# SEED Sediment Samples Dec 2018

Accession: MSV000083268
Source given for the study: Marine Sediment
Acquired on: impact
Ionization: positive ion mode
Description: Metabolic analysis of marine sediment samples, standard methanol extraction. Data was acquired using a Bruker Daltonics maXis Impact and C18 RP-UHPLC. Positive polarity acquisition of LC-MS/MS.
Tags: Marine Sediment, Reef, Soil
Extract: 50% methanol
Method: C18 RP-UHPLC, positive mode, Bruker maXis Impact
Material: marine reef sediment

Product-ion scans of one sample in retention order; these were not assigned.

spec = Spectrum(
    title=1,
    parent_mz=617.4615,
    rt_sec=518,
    mz_array=np.array([617.459, 615.379, 614.384, 583.881, 583.375, 558.016, 541.008, 540.006, 477.991, 475.994, 455.988, 415.975, 413.979, 393.970, 351.960, 331.956, 329.960, 289.944]),
    intensity_array=np.array([100.0, 3.9, 6.8, 12.3, 13.3, 20.2, 4.3, 66.2, 19.9, 16.4, 13.8, 10.4, 8.9, 13.0, 7.8, 9.8, 4.5, 3.9])
)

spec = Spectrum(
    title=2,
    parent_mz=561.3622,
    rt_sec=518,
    mz_array=np.array([561.361, 559.522, 559.373, 559.134, 311.293, 218.918, 158.964, 128.953]),
    intensity_array=np.array([100.0, 1.9, 0.8, 2.5, 3.0, 1.0, 1.7, 0.7])
)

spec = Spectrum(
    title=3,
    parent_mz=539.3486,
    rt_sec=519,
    mz_array=np.array([539.347, 336.928, 312.297, 311.297, 299.310, 282.282, 216.920, 200.952]),
    intensity_array=np.array([100.0, 0.6, 0.6, 3.2, 0.8, 0.9, 0.6, 8.7])
)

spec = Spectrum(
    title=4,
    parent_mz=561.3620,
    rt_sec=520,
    mz_array=np.array([561.362, 559.521, 559.380, 559.349, 559.128, 226.953, 158.965, 90.977]),
    intensity_array=np.array([100.0, 8.7, 3.8, 3.0, 3.8, 3.0, 4.0, 3.5])
)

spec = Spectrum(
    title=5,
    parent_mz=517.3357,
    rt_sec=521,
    mz_array=np.array([517.334, 515.343, 312.301, 311.292]),
    intensity_array=np.array([100.0, 0.7, 1.3, 2.8])
)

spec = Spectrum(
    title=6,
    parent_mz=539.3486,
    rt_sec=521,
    mz_array=np.array([539.350, 537.246, 311.298, 283.273, 282.281, 200.952, 158.964]),
    intensity_array=np.array([100.0, 4.0, 3.5, 3.5, 7.6, 44.2, 4.5])
)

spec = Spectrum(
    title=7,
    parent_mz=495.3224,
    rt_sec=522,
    mz_array=np.array([495.321, 242.849, 226.949, 184.890, 158.966, 90.976]),
    intensity_array=np.array([100.0, 1.9, 4.5, 4.2, 3.3, 4.5])
)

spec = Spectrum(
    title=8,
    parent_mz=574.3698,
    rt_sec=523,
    mz_array=np.array([574.369, 337.317, 200.949, 184.889]),
    intensity_array=np.array([100.0, 1.3, 0.8, 1.1])
)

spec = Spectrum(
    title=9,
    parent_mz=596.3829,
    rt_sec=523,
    mz_array=np.array([596.383, 311.297, 216.923, 200.952, 190.924, 128.954, 90.977, 64.980]),
    intensity_array=np.array([100.0, 12.5, 14.3, 76.3, 11.5, 13.7, 18.4, 20.9])
)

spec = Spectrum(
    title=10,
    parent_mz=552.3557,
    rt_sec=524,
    mz_array=np.array([552.356, 550.628, 337.311, 226.951, 216.926, 158.964, 90.977]),
    intensity_array=np.array([100.0, 6.0, 2.4, 0.9, 1.1, 1.9, 1.1])
)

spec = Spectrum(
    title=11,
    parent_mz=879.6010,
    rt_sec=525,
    mz_array=np.array([879.601, 877.574, 226.951, 158.965]),
    intensity_array=np.array([100.0, 0.6, 1.0, 0.9])
)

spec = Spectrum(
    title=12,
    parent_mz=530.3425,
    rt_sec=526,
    mz_array=np.array([530.342, 337.318, 200.954, 158.968, 80.949, 64.978]),
    intensity_array=np.array([100.0, 1.3, 6.2, 2.3, 1.8, 1.5])
)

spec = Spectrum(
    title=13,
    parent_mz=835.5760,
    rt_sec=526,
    mz_array=np.array([835.576, 833.561, 226.951, 90.977]),
    intensity_array=np.array([100.0, 3.5, 2.7, 0.5])
)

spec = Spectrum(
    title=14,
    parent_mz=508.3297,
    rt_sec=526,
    mz_array=np.array([508.329, 184.889, 128.956]),
    intensity_array=np.array([100.0, 2.7, 1.7])
)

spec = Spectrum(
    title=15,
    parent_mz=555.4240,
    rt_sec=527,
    mz_array=np.array([555.423, 553.694, 553.351, 553.259, 552.848, 552.370, 242.847, 226.953, 216.922, 200.954, 158.963, 128.951, 90.976]),
    intensity_array=np.array([100.0, 4.4, 4.0, 4.1, 4.0, 4.4, 3.7, 16.7, 15.2, 4.0, 5.8, 4.4, 17.6])
)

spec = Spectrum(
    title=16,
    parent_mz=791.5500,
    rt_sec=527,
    mz_array=np.array([791.550, 789.533, 226.951]),
    intensity_array=np.array([100.0, 4.4, 0.6])
)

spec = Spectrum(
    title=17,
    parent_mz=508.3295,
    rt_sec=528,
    mz_array=np.array([508.330, 287.062, 248.969, 184.888]),
    intensity_array=np.array([100.0, 8.9, 8.4, 11.6])
)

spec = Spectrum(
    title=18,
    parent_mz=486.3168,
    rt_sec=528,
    mz_array=np.array([486.312, 484.468, 283.265, 228.231, 226.950, 218.917, 216.921, 200.205, 184.889, 158.965, 90.977, 80.948]),
    intensity_array=np.array([100.0, 26.3, 17.5, 27.5, 37.7, 17.1, 26.7, 16.5, 26.3, 52.4, 27.7, 33.1])
)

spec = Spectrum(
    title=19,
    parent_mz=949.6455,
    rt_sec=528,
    mz_array=np.array([949.645, 747.522, 404.911, 336.928, 226.952, 200.953, 158.964]),
    intensity_array=np.array([100.0, 0.8, 1.1, 0.5, 1.8, 0.8, 0.9])
)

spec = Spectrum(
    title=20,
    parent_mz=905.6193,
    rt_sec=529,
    mz_array=np.array([905.618, 430.919, 362.929, 337.317, 226.950, 200.952, 158.966, 90.977]),
    intensity_array=np.array([100.0, 0.6, 0.9, 0.6, 2.3, 1.1, 0.7, 0.6])
)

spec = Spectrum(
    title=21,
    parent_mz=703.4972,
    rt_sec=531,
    mz_array=np.array([703.497, 701.479, 681.088, 362.928, 294.941, 294.869, 227.956, 226.951, 158.965]),
    intensity_array=np.array([100.0, 2.6, 1.7, 2.2, 2.0, 2.7, 2.3, 20.9, 3.2])
)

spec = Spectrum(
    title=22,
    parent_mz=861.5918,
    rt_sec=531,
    mz_array=np.array([861.591, 838.183, 837.855, 837.532, 592.815, 420.885, 404.909, 388.851, 294.943, 226.951, 216.924, 200.953, 158.964, 140.068]),
    intensity_array=np.array([100.0, 2.2, 2.1, 2.0, 1.4, 1.3, 1.5, 1.7, 1.4, 6.1, 1.8, 3.2, 2.2, 1.5])
)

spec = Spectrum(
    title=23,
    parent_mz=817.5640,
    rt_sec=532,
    mz_array=np.array([817.565, 794.167, 793.827, 226.952, 216.927]),
    intensity_array=np.array([100.0, 0.6, 0.8, 1.0, 1.0])
)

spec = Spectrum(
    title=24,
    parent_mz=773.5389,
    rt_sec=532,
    mz_array=np.array([773.538, 226.951, 200.951]),
    intensity_array=np.array([100.0, 1.2, 0.9])
)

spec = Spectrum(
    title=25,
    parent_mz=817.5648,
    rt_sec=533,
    mz_array=np.array([817.564, 794.487, 793.827, 793.490, 352.901, 336.924, 329.242, 226.952, 218.919, 216.923, 200.954]),
    intensity_array=np.array([100.0, 2.3, 3.1, 3.0, 2.5, 3.0, 4.1, 4.9, 2.6, 7.1, 2.9])
)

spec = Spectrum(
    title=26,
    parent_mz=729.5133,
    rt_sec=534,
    mz_array=np.array([729.513, 710.108, 664.443, 320.862, 226.954, 158.964]),
    intensity_array=np.array([100.0, 0.5, 0.9, 0.6, 0.5, 0.6])
)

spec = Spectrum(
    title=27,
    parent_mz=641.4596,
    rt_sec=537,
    mz_array=np.array([641.458, 639.404, 638.611, 312.293, 311.296, 310.836, 284.269, 283.263, 252.874, 242.853, 216.917, 200.952]),
    intensity_array=np.array([100.0, 8.3, 6.9, 4.7, 7.5, 3.4, 5.8, 19.8, 4.9, 3.9, 3.6, 6.2])
)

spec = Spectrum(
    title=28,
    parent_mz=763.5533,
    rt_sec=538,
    mz_array=np.array([763.554, 740.469, 739.798, 739.471, 488.885, 420.886, 362.928, 227.955, 226.951, 218.923, 216.925, 200.950, 158.964]),
    intensity_array=np.array([100.0, 3.5, 3.9, 6.0, 4.8, 5.8, 6.5, 5.5, 42.2, 3.6, 12.5, 5.9, 12.7])
)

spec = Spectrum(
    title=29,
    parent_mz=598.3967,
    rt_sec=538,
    mz_array=np.array([598.399, 596.878, 596.589, 596.386, 326.899, 313.335, 312.325, 226.952, 216.922, 200.953, 158.963, 90.978]),
    intensity_array=np.array([100.0, 7.1, 10.2, 5.8, 6.5, 3.0, 9.2, 6.6, 5.4, 34.4, 7.5, 6.9])
)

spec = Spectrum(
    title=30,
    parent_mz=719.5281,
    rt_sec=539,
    mz_array=np.array([719.529, 717.520, 717.421, 687.463, 686.961, 686.458, 446.807, 378.915, 378.818, 320.859, 310.929, 242.941, 226.952, 216.921, 200.952, 174.954, 158.965]),
    intensity_array=np.array([100.0, 0.9, 0.9, 1.4, 0.9, 2.5, 0.8, 2.0, 0.9, 1.3, 1.9, 2.0, 1.3, 0.9, 3.0, 2.8, 1.4])
)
